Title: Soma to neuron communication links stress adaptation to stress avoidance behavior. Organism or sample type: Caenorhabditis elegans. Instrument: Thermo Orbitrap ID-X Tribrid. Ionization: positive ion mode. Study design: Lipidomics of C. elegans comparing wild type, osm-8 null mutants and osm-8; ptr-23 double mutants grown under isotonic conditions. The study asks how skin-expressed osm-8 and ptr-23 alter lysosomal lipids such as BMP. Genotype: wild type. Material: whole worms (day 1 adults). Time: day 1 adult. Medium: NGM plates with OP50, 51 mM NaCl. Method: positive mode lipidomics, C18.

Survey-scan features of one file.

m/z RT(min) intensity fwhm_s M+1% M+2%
730.707 19.84 4.3e5 8 45 -
704.655 19.84 3.9e5 14 54 -
858.754 19.84 3.6e5 14 51 -
683.595 19.84 3.6e5 6 - -
952.796 19.84 3.2e5 39 68 -
786.769 19.84 2.9e5 8 - -
376.269 19.84 2.3e5 109 - -
897.752 19.84 2.1e5 9 - -
962.836 19.84 2.0e5 23 - -
755.615 19.86 9.5e5 8 54 -
948.822 19.86 4.6e5 9 70 -
464.373 19.86 3.8e5 108 31 -
815.695 19.89 2.3e6 20 - -
824.733 19.89 3.0e5 17 - -
896.769 19.89 2.4e5 17 - -
895.678 19.89 2.3e5 12 - -
386.254 19.89 2.0e5 231 - -
846.754 19.91 1.5e6 8 - -
392.288 19.91 1.4e6 285 - -
880.795 19.91 1.1e6 8 - -
956.827 19.91 8.7e5 12 81 -
984.858 19.91 5.0e5 12 84 -
836.733 19.91 4.8e5 8 - -
781.631 19.91 4.0e5 11 - -
1018.817 19.91 3.6e5 21 - -
921.694 19.91 3.5e5 6 55 -
883.678 19.91 2.9e5 8 73 -
920.757 19.91 2.4e5 14 - -
966.811 19.91 1.9e5 43 - -
946.843 19.94 1.1e6 18 72 -
1085.919 19.94 3.4e5 15 76 -
882.745 19.94 2.8e5 9 - -
460.327 19.94 2.7e5 78 - -
1099.933 19.94 2.5e5 29 - -
954.754 19.96 2.2e6 6 63 -
998.816 19.96 2.1e6 8 65 30
726.661 19.96 1.4e6 8 - -
750.733 19.96 1.4e6 5 - -
649.613 19.96 1.4e6 6 51 -
933.694 19.96 8.6e5 8 94 -
460.363 19.96 4.1e5 155 - -
402.285 19.96 3.5e5 62 - -
624.629 19.96 3.5e5 11 - -
949.802 19.96 3.4e5 6 - -
908.762 19.96 3.2e5 11 - -
444.296 19.96 2.2e5 204 - -
808.739 19.99 1.1e6 9 - -
640.624 19.99 9.3e5 6 50 -
866.780 19.99 8.7e5 6 52 -
710.702 19.99 7.7e5 6 - -
623.597 19.99 5.3e5 6 - -
938.780 19.99 4.0e5 56 - -
885.774 19.99 1.9e5 15 - -
474.342 19.99 1.9e5 90 - -
647.634 20.01 2.3e6 8 52 11
692.692 20.01 1.9e6 9 45 -
690.676 20.01 1.7e6 9 46 -
769.631 20.01 7.4e5 6 40 -
794.713 20.01 5.5e5 9 - -
998.873 20.01 4.2e5 20 65 -
706.690 20.01 3.1e5 6 - -
960.823 20.01 2.8e5 12 71 -
488.322 20.01 2.8e5 87 - -
416.301 20.01 2.4e5 88 - -
257.168 20.01 2.3e5 97 - -
416.264 20.01 2.1e5 99 - -
733.682 20.04 2.0e6 6 - -
748.718 20.04 9.5e5 6 - -
760.754 20.04 5.5e5 9 53 -
462.306 20.04 5.0e5 135 - -
680.691 20.04 4.6e5 9 - -
751.562 20.04 3.7e5 76 30 -
344.243 20.04 2.5e5 73 - -
718.706 20.04 2.5e5 11 - -
274.274 20.04 2.3e5 241 - -
968.827 20.04 2.0e5 33 68 -
960.858 20.06 8.9e5 24 68 -
850.749 20.06 6.6e5 26 76 -
983.782 20.06 6.5e5 8 - -
450.306 20.06 4.1e5 96 - -
490.337 20.06 2.9e5 157 - -
394.280 20.06 2.0e5 53 - -
480.396 20.06 2.0e5 62 - -
284.295 20.06 1.9e5 125 - -
483.408 20.06 1.8e5 67 - -
916.796 20.09 2.1e6 26 59 -
846.754 20.09 2.1e6 6 62 -
1012.832 20.09 1.2e6 6 75 -
944.827 20.09 9.8e5 34 70 -
879.783 20.09 8.6e5 14 - -
1024.830 20.09 8.3e5 6 68 -
881.799 20.09 5.5e5 8 - -
986.874 20.09 4.9e5 15 80 -
896.760 20.09 4.5e5 8 - -
963.819 20.09 4.4e5 23 - -
871.678 20.09 3.2e5 8 66 -
504.353 20.09 2.6e5 85 - -
897.694 20.09 2.3e5 12 - -
974.816 20.12 9.4e5 6 57 -
727.664 20.12 8.7e5 6 - -
